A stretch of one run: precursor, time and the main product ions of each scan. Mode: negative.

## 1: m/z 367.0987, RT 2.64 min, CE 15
93.035 6
134.037 10
149.060 5
151.077 3
159.044 13
161.023 4
161.060 4
173.046 4
187.039 4
193.050 19
246.114 4
288.082 4
288.121 100
289.126 13
290.131 4

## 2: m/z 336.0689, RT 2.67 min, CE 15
102.988 31
113.025 36
114.057 34
116.051 61
134.034 49
134.058 45
141.056 41
144.081 32
156.056 65
159.037 36
159.893 37
162.023 37
162.056 55
165.102 41
170.999 44
193.033 60
193.046 51
200.070 36
201.016 33
201.114 31
203.028 41
209.010 43
214.048 35
223.108 32
225.868 32
241.086 52
244.072 43
257.128 55
260.087 80
260.095 71
269.081 35
278.154 67
279.095 100
290.033 39
293.007 39
317.069 35

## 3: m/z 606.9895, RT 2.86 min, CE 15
107.050 12
187.006 100
188.010 8
189.002 3
396.998 27
398.002 5

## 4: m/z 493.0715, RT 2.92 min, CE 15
107.050 19
113.025 5
187.007 100
188.010 5
189.002 3
193.034 5
275.202 5
319.189 57
320.192 10
477.203 4
493.072 3

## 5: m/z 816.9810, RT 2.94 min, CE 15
79.958 3
107.050 9
187.006 100
188.009 11
396.998 70
398.001 23
398.995 4

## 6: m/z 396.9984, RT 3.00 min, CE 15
65.042 3
79.957 6
85.031 3
107.050 32
108.053 7
123.045 5
187.006 100
188.009 4
189.002 6
203.001 10
219.060 3
221.045 6
221.078 5

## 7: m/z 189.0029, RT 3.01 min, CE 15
81.952 3
98.025 6
107.050 64
108.054 100
109.057 4
119.050 4
121.026 8
144.893 6
148.018 5
149.023 8
149.062 3
160.054 5
168.212 4
185.230 5
189.004 14

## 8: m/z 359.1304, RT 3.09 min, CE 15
85.031 14
99.007 16
113.023 22
117.009 13
130.066 20
132.044 32
134.036 16
163.038 13
175.040 28
183.064 18
185.118 100
187.043 13
189.053 27
192.076 17
193.037 15
194.092 14
195.065 18
202.128 20
205.015 22
207.029 18
207.067 30
207.104 13
231.171 14
237.053 29
263.090 30
270.863 14
279.124 17
279.826 17
280.110 25
283.016 19
287.127 13
287.166 19
289.178 26
314.083 19
320.297 23
359.129 24

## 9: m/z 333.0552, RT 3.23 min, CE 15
68.001 23
125.035 28
127.050 30
127.112 25
129.017 31
134.039 31
141.917 25
144.043 100
145.062 62
147.080 27
152.048 28
165.069 27
170.060 53
171.077 27
175.037 24
175.111 53
181.010 35
183.099 33
188.036 32
188.069 27
189.996 27
192.075 22
208.867 52
219.061 30
225.033 65
225.153 36
227.773 23
227.882 23
235.061 31
243.879 44
256.099 47
261.182 30
265.102 56
266.102 26
266.115 40
317.926 27

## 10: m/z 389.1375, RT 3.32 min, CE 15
85.029 5
113.023 4
124.040 5
147.081 4
174.068 4
201.053 6
202.064 6
215.068 5
217.052 6
217.086 19
238.300 3
305.823 3
321.153 100
322.151 8
323.157 5

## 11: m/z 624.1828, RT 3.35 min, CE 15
83.019 21
116.927 24
126.947 19
145.064 20
172.897 22
189.012 19
245.080 30
256.933 35
261.073 20
265.098 25
272.122 34
272.129 29
273.127 19
274.136 29
277.084 19
285.084 23
291.991 36
320.079 20
327.014 23
347.152 19
349.196 100
354.980 21
357.135 19
370.112 29
381.066 28
399.074 19
403.115 19
420.222 43
422.952 30
446.177 19
520.156 26
547.215 33
555.238 35
557.252 60
558.252 33
580.220 21

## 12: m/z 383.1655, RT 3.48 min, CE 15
72.995 19
96.962 15
113.027 31
128.126 20
147.084 12
149.058 12
158.930 14
161.060 100
164.068 16
176.985 16
183.965 14
187.036 17
208.102 21
211.147 14
215.072 16
217.079 18
219.099 16
222.037 12
223.875 13
225.871 21
243.878 43
264.848 18
265.105 62
271.117 14
289.095 23
293.917 16
296.788 19
298.084 25
303.122 19
303.838 12
304.110 13
316.189 13
325.087 31
336.075 14
339.089 14
339.190 17

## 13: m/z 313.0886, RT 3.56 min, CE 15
69.036 14
82.116 8
121.027 20
122.035 8
123.043 10
125.008 14
129.039 10
136.039 13
137.047 11
137.061 73
152.062 10
177.904 23
178.057 13
188.072 16
191.068 19
196.113 14
202.854 10
215.069 16
216.903 17
224.029 14
232.068 8
233.045 15
233.078 34
234.083 17
234.858 11
237.077 9
248.093 100
248.100 29
248.842 15
249.108 8
252.052 9
257.008 14
262.071 8
268.032 26
295.154 29
298.023 9

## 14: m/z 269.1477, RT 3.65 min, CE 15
99.081 35
105.073 63
116.074 40
121.029 39
121.065 20
127.046 51
127.050 95
130.925 22
133.030 42
135.048 45
138.056 18
140.106 68
146.064 31
147.083 22
149.060 79
149.064 36
151.111 79
161.061 18
169.060 21
173.025 35
177.996 30
185.062 28
189.054 46
193.048 100
193.091 21
203.004 33
207.144 63
207.152 62
208.154 28
209.059 24
211.080 30
224.049 18
229.083 35
248.895 47
251.135 20
269.145 23

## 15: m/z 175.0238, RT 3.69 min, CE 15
58.982 52
86.972 76
130.966 52
149.062 100
156.942 66
157.898 83
170.060 90

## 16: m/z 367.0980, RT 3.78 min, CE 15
50.018 5
85.028 20
85.876 5
87.006 5
97.923 7
113.023 7
122.041 7
143.049 6
146.058 5
147.046 12
149.060 24
161.059 11
163.066 7
166.061 5
184.053 7
186.066 5
190.059 8
191.069 100
192.078 6
193.076 7
194.076 5
212.083 6
213.878 5
219.100 5
221.054 6
221.909 7
224.948 5
260.828 5
280.795 8
283.852 7
288.120 14
297.072 6
298.009 5
298.719 5
327.139 10
348.658 8

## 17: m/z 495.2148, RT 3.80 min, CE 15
89.025 7
95.013 5
149.029 7
157.012 5
159.102 6
167.021 7
169.205 5
190.004 8
190.047 7
193.030 6
202.956 7
203.065 7
219.103 8
240.047 7
243.058 11
259.089 8
268.842 6
281.158 8
293.144 8
301.053 5
303.096 7
319.178 15
319.187 100
320.194 11
321.188 6
362.897 5
383.025 7
392.077 7
393.039 7
393.049 5
430.170 6
431.151 7
431.182 6
453.190 6
481.111 6
495.216 12

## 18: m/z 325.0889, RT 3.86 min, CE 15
52.910 3
71.014 4
85.029 4
111.010 5
113.027 4
115.004 8
129.021 5
130.043 4
134.037 100
135.041 13
146.056 3
147.044 8
149.060 27
149.064 6
150.059 3
155.996 4
172.992 5
176.043 3
186.072 4
189.054 5
197.082 4
201.053 5
221.080 4
239.070 3
243.834 4
259.869 3
263.168 5
265.784 3
266.152 4
274.208 5
278.700 6
279.118 8
304.696 5
307.149 8
313.724 8
313.845 12

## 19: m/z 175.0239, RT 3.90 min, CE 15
133.063 100

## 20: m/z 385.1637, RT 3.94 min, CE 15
79.958 3
80.087 9
85.029 4
96.960 27
122.032 6
136.054 4
153.054 4
164.197 4
169.065 100
170.035 5
170.066 19
170.933 26
171.131 4
173.987 5
185.060 31
192.041 3
208.866 4
209.046 3
209.115 4
210.062 4
211.135 7
218.077 4
247.095 3
250.074 4
258.015 5
258.078 4
273.017 35
274.019 4
277.784 5
293.028 5
297.118 5
322.084 4
385.164 98

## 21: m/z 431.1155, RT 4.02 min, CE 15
103.054 3
104.058 3
117.070 9
130.066 11
139.043 3
160.076 82
161.080 15
186.119 5
204.064 100
205.069 6
280.762 4
431.113 15

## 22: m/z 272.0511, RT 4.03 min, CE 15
122.037 4
135.045 10
137.058 8
137.062 11
149.023 18
160.077 9
164.046 6
178.063 45
193.086 100
194.089 14
204.065 3

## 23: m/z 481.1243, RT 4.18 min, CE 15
55.964 22
117.091 12
124.008 12
133.131 12
149.022 14
159.027 15
184.049 12
187.009 12
187.111 12
200.073 14
202.090 10
231.910 14
246.978 9
257.007 12
257.054 14
262.066 12
263.107 12
266.058 11
271.006 12
305.098 9
306.099 23
307.154 25
321.058 11
345.151 100
349.061 13
349.068 12
367.079 12
372.997 22
389.190 13
390.841 13
401.120 11
409.110 18
415.033 11
426.182 11
438.006 9
481.124 34

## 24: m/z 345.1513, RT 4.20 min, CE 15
71.014 8
72.068 3
85.029 3
113.023 4
116.012 5
131.051 3
132.029 5
133.015 8
139.043 5
146.039 3
151.037 9
158.203 4
167.108 9
178.124 3
186.875 6
191.034 8
204.066 3
205.050 8
211.059 5
223.076 5
225.059 5
227.023 4
232.904 6
233.779 5
254.049 4
259.784 5
263.083 3
265.100 5
271.193 5
273.183 6
316.885 3
319.334 4
325.832 7
327.670 3
341.866 4
345.151 100

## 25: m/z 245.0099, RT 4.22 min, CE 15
56.939 3
92.027 17
93.035 21
94.038 5
136.016 15
137.024 23
165.055 100
166.058 22
245.011 3

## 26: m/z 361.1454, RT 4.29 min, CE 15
119.976 14
121.067 12
137.052 11
138.032 20
139.112 31
145.030 13
158.036 16
162.019 15
163.993 11
174.985 11
182.069 10
185.026 14
185.099 12
185.115 19
187.095 13
203.018 11
205.086 14
209.077 100
210.081 26
212.091 17
218.013 12
220.999 12
225.022 21
229.031 10
241.031 16
256.994 10
273.043 11
274.032 10
283.092 17
284.088 17
284.094 13
290.032 12
293.096 15
301.062 17
305.094 11
361.147 14

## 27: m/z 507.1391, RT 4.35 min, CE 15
135.044 8
170.217 5
175.024 4
179.037 4
194.058 4
209.078 5
233.081 7
234.088 16
235.170 4
237.123 6
244.236 4
257.080 18
258.080 4
259.082 4
262.120 4
284.132 4
285.068 6
300.057 14
301.065 100
315.075 4
315.087 8
316.089 92
317.093 26
331.112 87
332.114 15
332.124 7
332.188 4
333.121 5
333.199 6
343.985 4
401.084 4
440.157 4
441.138 5
463.233 4
492.112 5
507.140 86

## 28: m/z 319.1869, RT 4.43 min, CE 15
83.049 5
102.971 3
118.942 8
120.983 5
124.079 7
135.041 4
167.020 5
176.031 4
179.071 9
186.071 5
191.000 7
201.053 18
205.014 7
209.070 3
210.865 4
219.176 5
220.102 3
229.032 6
230.116 4
239.173 5
243.112 4
244.214 5
249.159 5
250.020 5
251.071 11
274.155 3
274.990 5
275.199 13
277.002 5
277.110 10
319.188 100

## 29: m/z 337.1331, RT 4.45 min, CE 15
85.945 8
109.043 18
117.880 11
127.050 69
128.034 10
134.890 7
140.108 9
145.061 76
146.066 8
150.866 8
155.084 9
158.893 10
159.042 16
174.031 7
187.076 19
188.048 9
205.098 9
207.145 19
207.149 42
208.152 30
208.853 9
215.067 58
215.072 100
216.071 8
227.289 8
228.063 7
233.237 10
246.874 8
248.767 20
251.139 32
258.109 8
259.056 16
260.059 8
269.148 97
284.768 18
293.018 9

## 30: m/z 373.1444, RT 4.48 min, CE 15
72.993 19
93.032 29
95.011 20
115.002 19
126.033 41
151.924 29
189.923 24
194.899 36
197.118 74
198.120 27
199.131 15
199.137 56
207.087 46
209.164 25
212.002 25
213.987 40
216.022 46
216.105 20
233.154 100
247.093 30
258.001 13
258.007 40
258.221 31
259.006 49
262.109 40
296.089 46
296.240 21
307.023 25
373.143 49

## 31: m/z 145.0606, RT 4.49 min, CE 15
103.289 100
117.035 83

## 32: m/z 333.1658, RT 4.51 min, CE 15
109.042 10
122.022 4
123.079 6
124.158 4
127.050 43
128.035 18
140.109 14
141.090 5
145.060 60
149.906 5
159.043 4
165.059 7
207.147 100
207.858 5
219.960 3
221.113 6
223.144 3
225.868 17
227.192 3
231.062 3
238.073 4
243.881 5
251.137 22
253.103 3
255.136 6
269.147 99
276.031 8
290.181 4
299.792 4
333.169 19

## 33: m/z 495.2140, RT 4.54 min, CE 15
113.024 5
319.187 100
320.190 20
495.214 10

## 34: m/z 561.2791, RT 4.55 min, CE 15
109.039 4
127.051 14
128.034 4
145.061 20
207.149 14
251.137 11
269.147 100
270.151 17
319.187 28
320.189 4
495.212 5
561.279 21

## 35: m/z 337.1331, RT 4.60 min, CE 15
84.045 7
109.040 17
127.051 55
128.034 17
128.054 5
140.107 41
141.112 8
145.061 62
146.057 3
207.148 50
208.151 8
225.155 6
251.137 19
269.148 100
270.151 15

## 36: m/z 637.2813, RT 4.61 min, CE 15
113.024 4
127.052 6
145.061 16
207.150 7
269.148 65
270.150 10
345.151 100
346.155 16
637.282 86

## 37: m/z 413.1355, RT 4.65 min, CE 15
85.031 3
140.933 6
187.006 3
213.064 3
269.138 6
285.134 3
327.143 5
345.152 100
346.155 4
347.167 14
348.167 6
382.249 6
413.141 6

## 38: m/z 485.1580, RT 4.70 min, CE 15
72.017 16
112.017 15
117.019 15
150.039 27
165.054 18
166.027 21
167.031 16
180.040 22
182.052 37
189.091 16
193.034 32
218.090 33
234.091 28
235.091 29
235.096 24
236.100 45
240.017 14
250.113 19
250.120 75
252.043 22
254.101 18
265.140 63
283.017 16
283.862 14
299.146 14
304.851 23
309.134 14
349.851 15
351.137 18
406.099 18
419.204 15
425.174 100
441.045 36
442.100 22
443.162 15
485.158 34

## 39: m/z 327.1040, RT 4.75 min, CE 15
106.064 27
121.029 66
124.017 69
135.045 32
136.051 100
139.040 40
145.058 39
157.123 32
160.048 25
165.095 81
169.034 24
172.038 61
174.955 32
184.047 39
194.046 39
195.088 25
202.088 32
210.963 31
217.084 39
229.014 27
232.067 76
235.066 34
240.052 27
245.081 32
246.832 25
247.055 27
251.091 97
254.116 51
258.121 54
279.054 63
285.075 54
300.060 31
313.131 25

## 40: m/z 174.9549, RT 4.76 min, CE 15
86.975 77
99.924 100

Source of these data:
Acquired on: Waters SYNAPT G2-S
